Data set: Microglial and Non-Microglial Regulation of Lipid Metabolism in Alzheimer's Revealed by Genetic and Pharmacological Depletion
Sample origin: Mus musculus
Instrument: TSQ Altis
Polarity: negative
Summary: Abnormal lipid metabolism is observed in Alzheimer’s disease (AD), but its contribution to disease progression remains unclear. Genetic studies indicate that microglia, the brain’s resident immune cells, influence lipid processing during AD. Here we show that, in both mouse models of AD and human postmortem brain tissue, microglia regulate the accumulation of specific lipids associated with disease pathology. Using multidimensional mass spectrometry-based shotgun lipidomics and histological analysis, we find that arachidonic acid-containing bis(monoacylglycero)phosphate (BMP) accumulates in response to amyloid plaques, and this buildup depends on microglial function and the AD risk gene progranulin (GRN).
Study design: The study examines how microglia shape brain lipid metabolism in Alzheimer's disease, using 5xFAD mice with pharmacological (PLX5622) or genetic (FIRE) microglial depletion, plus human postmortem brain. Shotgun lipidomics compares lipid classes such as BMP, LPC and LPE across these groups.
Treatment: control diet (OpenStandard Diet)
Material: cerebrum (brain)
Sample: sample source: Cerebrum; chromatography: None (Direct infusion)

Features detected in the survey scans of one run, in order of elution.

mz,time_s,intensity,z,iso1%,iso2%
616.8,12,1.6e4,-,-,-
681.3,12,1.5e4,-,-,-
941.9,12,1.5e4,-,-,-
958.6,12,1.4e4,-,-,-
984.9,12,1.3e4,-,-,-
750.1,12,1.3e4,-,-,-
522.0,12,1.3e4,-,-,-
637.0,12,1.2e4,-,-,-
783.2,12,1.2e4,-,-,-
712.2,12,9.4e3,-,-,-
524.6,12,7.9e3,-,-,-
838.8,13,2.4e4,-,-,-
807.7,13,2.1e4,-,-,-
736.1,13,1.9e4,-,-,-
880.6,13,1.7e4,-,-,-
802.6,13,1.7e4,-,-,-
623.1,13,1.6e4,-,-,-
793.0,13,1.6e4,1,80,-
956.9,13,1.5e4,-,-,-
655.1,13,1.5e4,1,55,-
585.1,13,1.5e4,-,-,-
581.5,13,1.4e4,-,-,-
993.7,13,1.4e4,-,-,-
943.9,13,1.3e4,-,-,-
871.6,13,1.2e4,-,-,-
797.9,13,1.2e4,-,-,-
817.7,13,1.1e4,-,-,-
874.0,13,9.9e3,-,-,-
546.4,13,8.8e3,-,-,-
566.3,13,7.8e3,-,-,-
531.6,13,4.2e3,-,-,-
907.9,14,1.9e4,-,-,-
910.3,14,1.9e4,-,-,-
809.1,14,1.8e4,-,-,-
725.1,14,1.7e4,-,-,-
555.0,14,1.7e4,-,-,-
676.9,14,1.6e4,-,-,-
971.0,14,1.3e4,-,-,-
617.3,14,1.2e4,-,-,-
973.2,14,1.2e4,-,-,-
642.1,14,1.2e4,-,-,-
857.8,14,1.1e4,-,-,-
870.0,14,8.8e3,-,-,-
920.6,15,2.8e4,-,-,-
877.1,15,1.9e4,-,-,-
902.3,15,1.9e4,-,-,-
916.5,15,1.9e4,-,-,-
760.5,15,1.6e4,-,-,-
959.3,15,1.5e4,-,-,-
814.9,15,1.5e4,1,76,-
674.7,15,1.4e4,-,-,-
584.7,15,1.3e4,-,-,-
706.7,15,1.2e4,-,-,-
964.8,15,9.6e3,-,-,-
716.9,16,2.4e4,-,-,-
658.3,16,2.4e4,-,-,-
804.7,16,1.7e4,-,-,-
661.0,16,1.7e4,-,-,-
849.4,16,1.7e4,-,-,-
735.2,16,1.5e4,-,-,-
720.2,16,1.4e4,-,-,-
932.0,16,1.4e4,-,-,-
915.9,16,1.3e4,-,-,-
984.5,16,1.1e4,-,-,-
689.9,16,1.1e4,-,-,-
625.9,16,8.1e3,-,-,-
943.5,17,3.1e4,1,41,-
746.1,17,3.1e4,-,-,-
899.3,17,2.8e4,-,-,-
694.3,17,2.5e4,-,-,-
772.3,17,2.3e4,-,-,-
909.6,17,2.3e4,-,-,-
566.6,17,1.7e4,-,-,-
770.3,17,1.6e4,-,-,-
998.4,17,1.4e4,-,-,-
911.0,17,1.3e4,-,-,-
905.1,17,1.1e4,-,-,-
512.2,17,1.1e4,-,-,-
725.8,17,9.9e3,-,-,-
599.1,18,2.6e4,-,-,-
693.4,18,2.5e4,-,-,-
823.8,18,2.1e4,-,-,-
868.6,18,2.1e4,-,-,-
897.3,18,1.9e4,-,-,-
752.7,18,1.5e4,-,-,-
596.0,18,1.2e4,-,-,-
616.2,18,1.1e4,-,-,-
938.4,19,3.3e4,1,72,-
949.4,19,2.6e4,-,-,-
956.6,19,2.3e4,-,-,-
833.3,19,2.2e4,-,-,-
547.4,19,2.0e4,-,-,-
856.5,19,2.0e4,-,-,-
760.2,19,1.9e4,-,-,-
617.6,19,1.8e4,-,-,-
597.0,19,1.8e4,-,-,-
782.2,19,1.7e4,-,-,-
544.1,19,1.5e4,-,-,-
988.3,19,1.5e4,-,-,-
636.1,19,1.2e4,-,-,-
